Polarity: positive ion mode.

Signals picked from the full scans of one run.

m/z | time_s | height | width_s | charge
649.249 | 412 | 7.0e1 | 7 | -
667.272 | 412 | 3.3e1 | 14 | -
661.267 | 413 | 5.4e1 | 11 | -
693.275 | 413 | 4.6e1 | 9 | -
677.268 | 413 | 3.2e1 | 6 | -
138.980 | 415 | 6.9e1 | 204 | -
695.281 | 415 | 3.4e1 | 6 | -
571.247 | 415 | 3.2e1 | 9 | -
101.966 | 419 | 4.2e1 | 102 | -
691.265 | 420 | 5.8e1 | 8 | -
621.264 | 422 | 2.2e2 | 8 | -
676.184 | 423 | 6.0e1 | 8 | -
620.259 | 425 | 5.8e2 | 8 | -
588.231 | 427 | 4.8e1 | 12 | -
498.195 | 427 | 3.9e1 | 8 | -
423.059 | 428 | 7.5e1 | 8 | -
425.056 | 428 | 3.5e1 | 6 | -
111.018 | 429 | 8.4e1 | 4 | -
140.951 | 429 | 4.6e1 | 10 | -
112.015 | 429 | 3.3e1 | 12 | -
691.263 | 430 | 3.1e1 | 7 | -
154.969 | 432 | 3.5e1 | 13 | -
140.996 | 443 | 4.6e1 | 11 | -
631.240 | 443 | 3.2e1 | 13 | -
425.060 | 443 | 3.1e1 | 9 | -
111.019 | 446 | 6.8e1 | 12 | -
647.271 | 446 | 3.6e1 | 11 | -
145.955 | 451 | 6.1e1 | 60 | -
140.953 | 452 | 5.2e1 | 99 | -
117.961 | 453 | 8.7e1 | 120 | -
139.988 | 453 | 3.4e1 | 53 | -
571.248 | 454 | 4.6e1 | 8 | -
571.257 | 455 | 4.7e1 | 12 | -
133.975 | 455 | 4.1e1 | 80 | -
184.986 | 456 | 6.2e1 | 57 | -
154.968 | 456 | 4.0e1 | 24 | -
111.017 | 460 | 9.7e1 | 7 | -
112.016 | 460 | 4.4e1 | 6 | -
141.961 | 464 | 5.3e1 | 28 | -
138.980 | 466 | 6.7e1 | 55 | -
